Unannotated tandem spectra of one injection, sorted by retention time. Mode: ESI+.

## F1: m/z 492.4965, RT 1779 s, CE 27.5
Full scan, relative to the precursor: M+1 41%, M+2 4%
(91.951 25), (170.036 9), (275.939 11), (277.062 8),
(492.497 100)

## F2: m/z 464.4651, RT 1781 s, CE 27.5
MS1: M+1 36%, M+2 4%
(51.037 5), (77.057 5), (91.948 6), (91.953 9),
(372.360 6), (464.467 100)

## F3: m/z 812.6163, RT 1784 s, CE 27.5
(70.076 33), (91.952 100), (202.843 30), (232.104 31),
(581.841 42), (772.037 38)

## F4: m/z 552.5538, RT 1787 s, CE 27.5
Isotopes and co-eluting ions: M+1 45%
(91.949 4), (91.954 5), (492.498 100)

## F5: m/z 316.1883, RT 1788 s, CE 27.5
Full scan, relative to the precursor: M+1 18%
(56.011 3), (91.950 4), (94.126 3), (144.962 4),
(224.821 4), (316.189 100)

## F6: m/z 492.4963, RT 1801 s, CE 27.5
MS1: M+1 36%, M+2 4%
(55.989 6), (91.951 18), (179.950 8), (192.893 8),
(402.330 9), (492.498 100)

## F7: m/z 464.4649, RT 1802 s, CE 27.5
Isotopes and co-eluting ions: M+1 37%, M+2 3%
(91.954 7), (166.985 5), (198.866 5), (201.211 5),
(288.234 5), (408.124 5), (464.466 100)

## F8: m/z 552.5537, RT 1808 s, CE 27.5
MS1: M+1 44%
(91.950 6), (492.498 100)

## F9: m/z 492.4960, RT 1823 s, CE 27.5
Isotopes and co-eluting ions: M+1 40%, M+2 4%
(63.960 6), (64.949 6), (91.950 14), (92.060 6),
(102.925 8), (215.793 6), (308.374 6), (374.421 7),
(492.498 100)

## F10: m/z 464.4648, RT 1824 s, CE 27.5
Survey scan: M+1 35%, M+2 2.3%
(71.861 5), (72.369 5), (83.589 6), (91.954 8),
(121.661 5), (125.028 5), (125.439 5), (163.758 6),
(259.567 5), (464.466 100)

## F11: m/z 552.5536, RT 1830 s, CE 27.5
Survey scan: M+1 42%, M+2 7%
(54.722 4), (91.952 6), (492.498 100)

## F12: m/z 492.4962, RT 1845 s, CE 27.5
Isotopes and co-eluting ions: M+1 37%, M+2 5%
(91.950 16), (128.989 7), (134.911 7), (227.735 7),
(263.982 7), (294.751 7), (359.890 7), (364.390 8),
(470.992 7), (492.497 100)

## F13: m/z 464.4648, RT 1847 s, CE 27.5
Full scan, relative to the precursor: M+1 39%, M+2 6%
(63.929 4), (91.950 10), (109.038 5), (256.151 4),
(280.033 5), (374.422 5), (464.466 100)

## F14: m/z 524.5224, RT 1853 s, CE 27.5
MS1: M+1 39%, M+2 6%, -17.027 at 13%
(91.949 5), (91.954 5), (464.466 100)

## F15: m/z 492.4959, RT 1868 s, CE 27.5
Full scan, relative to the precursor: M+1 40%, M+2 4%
(65.956 5), (91.949 10), (91.954 11), (157.870 6),
(177.867 5), (249.217 5), (492.499 100)

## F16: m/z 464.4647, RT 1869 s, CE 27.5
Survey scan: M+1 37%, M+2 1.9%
(91.947 5), (91.952 14), (107.097 5), (124.995 5),
(332.006 5), (332.052 5), (381.854 5), (417.367 5),
(464.467 100)

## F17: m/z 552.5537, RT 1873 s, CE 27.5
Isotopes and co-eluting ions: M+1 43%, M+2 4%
(91.949 6), (492.498 100)

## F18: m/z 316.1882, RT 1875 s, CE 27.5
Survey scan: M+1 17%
(91.953 5), (95.035 3), (213.060 4), (256.264 5),
(260.127 5), (316.189 100)

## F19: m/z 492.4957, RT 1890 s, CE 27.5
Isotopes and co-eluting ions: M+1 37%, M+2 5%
(72.066 5), (91.950 14), (104.039 6), (126.982 5),
(153.854 7), (158.200 6), (167.168 6), (242.114 6),
(396.207 6), (492.497 100)

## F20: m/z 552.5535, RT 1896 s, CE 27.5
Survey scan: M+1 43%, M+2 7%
(492.498 100)

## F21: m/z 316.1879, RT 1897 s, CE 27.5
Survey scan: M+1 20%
(54.942 3), (85.958 3), (91.953 6), (256.265 7),
(316.190 100)

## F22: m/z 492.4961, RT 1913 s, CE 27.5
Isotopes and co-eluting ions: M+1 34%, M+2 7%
(91.951 16), (146.118 5), (342.359 6), (427.240 7),
(492.499 100)

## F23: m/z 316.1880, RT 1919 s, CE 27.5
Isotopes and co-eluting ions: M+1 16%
(82.015 3), (91.950 6), (170.021 3), (260.127 6),
(316.190 100)

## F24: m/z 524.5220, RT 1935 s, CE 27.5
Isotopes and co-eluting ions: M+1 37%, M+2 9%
(464.466 100)

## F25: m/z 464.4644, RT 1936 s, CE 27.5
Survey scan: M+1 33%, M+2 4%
(91.949 5), (91.954 5), (122.162 4), (145.992 5),
(148.091 4), (242.791 4), (464.466 100)

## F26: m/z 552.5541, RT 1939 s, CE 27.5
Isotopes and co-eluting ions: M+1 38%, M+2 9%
(91.950 5), (492.497 100)

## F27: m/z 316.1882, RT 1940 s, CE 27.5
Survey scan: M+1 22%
(53.977 3), (91.949 4), (110.024 3), (133.959 3),
(256.266 9), (260.126 4), (316.189 100)

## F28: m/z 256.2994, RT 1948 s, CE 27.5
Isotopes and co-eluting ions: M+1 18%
(60.081 2), (256.301 100)

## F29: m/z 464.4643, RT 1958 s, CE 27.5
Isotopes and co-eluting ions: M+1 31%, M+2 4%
(78.972 4), (91.953 8), (216.805 5), (462.749 6),
(464.467 100)

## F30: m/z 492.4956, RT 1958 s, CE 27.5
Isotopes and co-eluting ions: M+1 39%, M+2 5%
(70.952 5), (91.950 13), (359.237 7), (398.103 7),
(492.497 100)

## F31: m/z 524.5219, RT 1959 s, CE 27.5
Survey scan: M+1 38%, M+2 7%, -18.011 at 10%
(91.952 5), (464.466 100)

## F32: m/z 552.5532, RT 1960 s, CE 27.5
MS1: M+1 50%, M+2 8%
(91.951 6), (492.497 100), (492.570 4)

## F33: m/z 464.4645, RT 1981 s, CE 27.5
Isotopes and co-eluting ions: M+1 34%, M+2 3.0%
(84.927 3), (91.953 8), (151.894 4), (383.410 4),
(443.067 4), (464.466 100)

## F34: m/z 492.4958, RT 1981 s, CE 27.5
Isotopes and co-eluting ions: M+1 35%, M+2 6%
(80.044 6), (91.951 17), (94.117 6), (115.065 7),
(150.034 6), (201.823 7), (267.797 8), (349.848 8),
(492.497 100)

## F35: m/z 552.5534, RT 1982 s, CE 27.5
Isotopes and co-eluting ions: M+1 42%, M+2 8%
(492.498 100)

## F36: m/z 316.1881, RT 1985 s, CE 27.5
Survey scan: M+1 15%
(55.982 2), (70.903 4), (108.935 3), (239.109 4),
(253.784 3), (304.819 3), (304.896 3), (316.190 100)

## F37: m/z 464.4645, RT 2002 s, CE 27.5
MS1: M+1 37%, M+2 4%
(91.952 11), (92.089 4), (105.116 4), (344.377 5),
(424.177 4), (464.466 100)

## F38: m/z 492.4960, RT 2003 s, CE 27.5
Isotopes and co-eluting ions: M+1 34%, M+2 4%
(54.909 4), (91.949 6), (91.954 6), (168.949 5),
(392.832 6), (466.442 5), (492.498 100)

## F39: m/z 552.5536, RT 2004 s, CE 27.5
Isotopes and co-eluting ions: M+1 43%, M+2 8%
(91.952 4), (492.498 100)

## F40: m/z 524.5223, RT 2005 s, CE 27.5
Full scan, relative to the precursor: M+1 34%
(464.466 100)

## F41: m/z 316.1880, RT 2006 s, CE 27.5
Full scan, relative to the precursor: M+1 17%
(91.949 4), (117.063 3), (256.263 8), (260.126 6),
(316.189 100)

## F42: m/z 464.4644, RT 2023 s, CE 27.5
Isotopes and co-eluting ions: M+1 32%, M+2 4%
(91.000 4), (91.951 9), (335.336 5), (368.272 3),
(386.082 4), (464.466 100)

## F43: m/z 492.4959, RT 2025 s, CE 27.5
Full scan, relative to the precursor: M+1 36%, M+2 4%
(91.951 13), (95.003 4), (181.112 4), (298.156 5),
(409.834 6), (492.498 100)

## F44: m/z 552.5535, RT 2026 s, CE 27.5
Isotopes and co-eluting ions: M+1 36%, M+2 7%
(492.497 100)

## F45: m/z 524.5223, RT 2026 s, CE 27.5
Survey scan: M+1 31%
(464.466 100)

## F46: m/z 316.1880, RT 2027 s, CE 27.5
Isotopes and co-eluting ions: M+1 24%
(52.002 3), (91.953 5), (133.179 3), (149.961 3),
(160.011 3), (316.189 100)

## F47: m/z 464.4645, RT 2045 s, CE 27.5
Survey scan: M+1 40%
(73.089 3), (91.949 8), (91.954 4), (209.071 4),
(257.863 5), (326.151 3), (329.276 4), (428.109 5),
(431.037 4), (464.467 100)

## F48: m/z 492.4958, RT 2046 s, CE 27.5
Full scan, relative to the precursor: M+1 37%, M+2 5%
(91.950 7), (91.954 7), (127.056 6), (370.072 5),
(492.498 100)

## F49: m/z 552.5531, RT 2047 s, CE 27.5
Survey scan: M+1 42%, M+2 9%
(91.949 4), (492.497 100)

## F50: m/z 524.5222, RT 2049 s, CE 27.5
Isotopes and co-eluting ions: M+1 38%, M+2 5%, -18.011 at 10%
(464.466 100)

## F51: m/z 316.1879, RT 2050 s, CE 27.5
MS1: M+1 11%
(54.060 3), (70.022 2), (91.951 7), (141.852 3),
(236.166 3), (256.264 6), (260.125 5), (316.190 100)

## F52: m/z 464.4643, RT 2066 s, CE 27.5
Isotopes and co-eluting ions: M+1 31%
(91.952 9), (276.299 4), (342.326 5), (378.452 4),
(409.255 4), (464.466 100)

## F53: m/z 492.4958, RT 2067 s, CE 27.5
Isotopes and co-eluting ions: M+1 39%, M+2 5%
(91.950 15), (108.936 5), (111.038 5), (180.192 6),
(492.498 100)

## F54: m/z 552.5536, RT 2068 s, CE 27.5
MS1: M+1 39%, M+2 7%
(54.722 5), (492.498 100)

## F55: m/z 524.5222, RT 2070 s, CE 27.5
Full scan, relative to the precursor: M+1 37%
(464.466 100)

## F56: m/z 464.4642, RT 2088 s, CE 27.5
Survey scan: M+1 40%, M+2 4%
(69.926 2), (91.948 3), (91.953 7), (143.168 3),
(144.913 3), (226.772 4), (248.064 3), (290.187 3),
(314.834 3), (464.466 100)

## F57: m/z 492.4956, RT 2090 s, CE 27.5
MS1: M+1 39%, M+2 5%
(91.948 6), (91.953 9), (357.048 6), (471.339 6),
(471.412 6), (492.498 100)

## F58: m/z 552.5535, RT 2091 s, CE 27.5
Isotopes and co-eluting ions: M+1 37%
(91.950 5), (492.497 100)

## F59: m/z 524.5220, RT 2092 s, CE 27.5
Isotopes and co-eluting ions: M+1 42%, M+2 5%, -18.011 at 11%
(464.466 100)

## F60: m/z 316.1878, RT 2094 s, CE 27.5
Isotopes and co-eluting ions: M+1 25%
(91.952 6), (180.002 3), (256.265 8), (260.127 6),
(265.182 4), (316.189 100)

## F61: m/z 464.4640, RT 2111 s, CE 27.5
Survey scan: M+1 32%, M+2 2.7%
(66.945 3), (82.930 3), (91.948 4), (91.953 9),
(171.202 4), (464.466 100)

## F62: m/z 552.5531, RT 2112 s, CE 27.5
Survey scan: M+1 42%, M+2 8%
(492.498 100)

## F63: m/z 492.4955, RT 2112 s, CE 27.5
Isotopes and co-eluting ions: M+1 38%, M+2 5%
(91.952 8), (92.904 4), (145.029 4), (150.177 4),
(223.901 5), (304.045 4), (307.113 4), (346.200 6),
(492.498 100)

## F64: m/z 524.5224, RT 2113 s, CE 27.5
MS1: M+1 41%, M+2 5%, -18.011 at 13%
(91.951 4), (464.466 100)

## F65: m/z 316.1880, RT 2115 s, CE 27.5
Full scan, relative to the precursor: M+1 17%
(69.051 3), (74.929 3), (202.847 4), (207.161 3),
(230.861 4), (302.901 4), (316.189 100)

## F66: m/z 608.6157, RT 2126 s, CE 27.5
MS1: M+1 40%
(60.951 5), (91.953 10), (548.560 100)

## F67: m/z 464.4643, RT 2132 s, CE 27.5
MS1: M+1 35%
(91.953 6), (121.998 4), (134.152 3), (205.159 3),
(259.799 4), (342.239 3), (464.467 100)

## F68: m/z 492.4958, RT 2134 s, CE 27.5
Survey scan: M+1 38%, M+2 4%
(53.155 4), (54.722 4), (70.348 5), (91.951 13),
(99.820 5), (104.638 4), (120.368 4), (182.604 6),
(285.835 5), (492.498 100)

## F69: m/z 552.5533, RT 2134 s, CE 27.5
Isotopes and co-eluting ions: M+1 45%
(492.498 100)

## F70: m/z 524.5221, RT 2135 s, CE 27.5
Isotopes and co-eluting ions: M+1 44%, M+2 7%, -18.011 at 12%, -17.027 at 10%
(91.953 4), (464.466 100)

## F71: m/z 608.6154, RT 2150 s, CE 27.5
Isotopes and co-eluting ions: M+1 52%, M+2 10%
(60.951 4), (91.950 9), (548.561 100)

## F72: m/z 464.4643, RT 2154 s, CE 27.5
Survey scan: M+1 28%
(65.070 3), (91.949 6), (91.954 7), (105.945 4),
(354.811 5), (464.466 100)

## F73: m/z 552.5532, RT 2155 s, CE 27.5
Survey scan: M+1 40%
(492.497 100)

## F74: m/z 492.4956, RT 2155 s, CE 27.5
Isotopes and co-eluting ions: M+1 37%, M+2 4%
(91.949 8), (91.954 5), (95.949 5), (222.907 5),
(307.339 4), (392.829 4), (492.498 100)

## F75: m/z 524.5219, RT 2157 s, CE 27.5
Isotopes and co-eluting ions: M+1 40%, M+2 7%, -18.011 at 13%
(464.466 100)

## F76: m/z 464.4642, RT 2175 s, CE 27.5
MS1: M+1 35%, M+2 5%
(62.055 3), (74.042 3), (74.986 3), (91.950 7),
(102.905 3), (103.893 3), (402.958 3), (464.466 100)

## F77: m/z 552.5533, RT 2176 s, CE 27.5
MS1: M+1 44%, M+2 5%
(492.498 100)

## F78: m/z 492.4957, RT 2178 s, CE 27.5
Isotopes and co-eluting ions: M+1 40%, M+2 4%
(91.948 5), (91.953 9), (453.935 5), (492.498 100)

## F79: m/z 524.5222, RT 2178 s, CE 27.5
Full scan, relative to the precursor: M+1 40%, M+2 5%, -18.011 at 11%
(91.951 4), (464.466 100)

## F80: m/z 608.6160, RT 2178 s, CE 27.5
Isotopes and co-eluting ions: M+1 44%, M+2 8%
(60.951 5), (91.950 9), (548.561 100), (577.489 4)

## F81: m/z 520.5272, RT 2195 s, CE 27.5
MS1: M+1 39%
(91.949 23), (91.954 25), (119.155 11), (220.252 11),
(227.028 13), (520.530 100)

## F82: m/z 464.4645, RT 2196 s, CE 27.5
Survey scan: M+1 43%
(91.952 7), (97.114 3), (464.466 100)

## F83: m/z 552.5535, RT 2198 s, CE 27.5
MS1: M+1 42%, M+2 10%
(91.952 4), (492.498 100)

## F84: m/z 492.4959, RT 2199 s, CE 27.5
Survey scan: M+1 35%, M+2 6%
(79.903 4), (91.952 15), (138.050 5), (392.829 6),
(463.067 5), (492.497 100)

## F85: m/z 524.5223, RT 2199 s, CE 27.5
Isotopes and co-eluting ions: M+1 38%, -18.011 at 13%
(91.951 4), (464.466 100)

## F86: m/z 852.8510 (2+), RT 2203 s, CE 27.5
(226.952 100), (240.968 60), (294.939 9), (308.956 9),
(362.928 31), (376.942 44), (430.915 13), (444.931 19),
(714.268 9), (1561.632 8)

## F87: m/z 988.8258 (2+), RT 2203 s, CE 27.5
(158.964 15), (226.952 100), (240.968 80), (308.956 14),
(362.927 55), (376.943 70), (430.915 31), (444.932 58),
(1735.074 12), (1828.735 10)

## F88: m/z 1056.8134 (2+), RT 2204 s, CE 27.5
(158.965 26), (226.953 100), (240.968 56), (362.929 73),
(376.942 87), (430.913 64), (444.932 80), (498.907 18),
(512.921 18), (1720.107 18)

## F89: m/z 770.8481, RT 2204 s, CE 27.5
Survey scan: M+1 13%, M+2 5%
(57.017 5), (90.977 11), (91.952 31), (158.965 13),
(226.952 100), (254.183 8), (318.127 7), (362.925 14)

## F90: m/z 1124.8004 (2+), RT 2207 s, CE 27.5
(226.952 100), (240.967 50), (362.928 72), (376.943 78),
(411.104 34), (430.915 48), (444.934 84), (498.908 42),
(1098.040 37), (1317.651 38)

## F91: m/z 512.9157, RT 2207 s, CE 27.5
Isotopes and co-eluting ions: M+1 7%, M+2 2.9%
(55.793 42), (76.661 45), (80.596 48), (91.953 100),
(101.526 54), (119.430 49), (270.181 61)

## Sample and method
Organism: Mus musculus
Instrument: Thermo Q Exactive Orbitrap
Study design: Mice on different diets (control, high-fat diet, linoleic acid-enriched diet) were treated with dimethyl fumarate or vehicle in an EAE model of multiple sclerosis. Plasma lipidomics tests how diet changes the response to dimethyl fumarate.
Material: blood plasma
Medium: linoleic acid-enriched diet
Treatment: vehicle
Sample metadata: chromatography: Reversed phase; Thermo Acclaim C30 (150 x 2.1mm,3um); diet: LA
Title: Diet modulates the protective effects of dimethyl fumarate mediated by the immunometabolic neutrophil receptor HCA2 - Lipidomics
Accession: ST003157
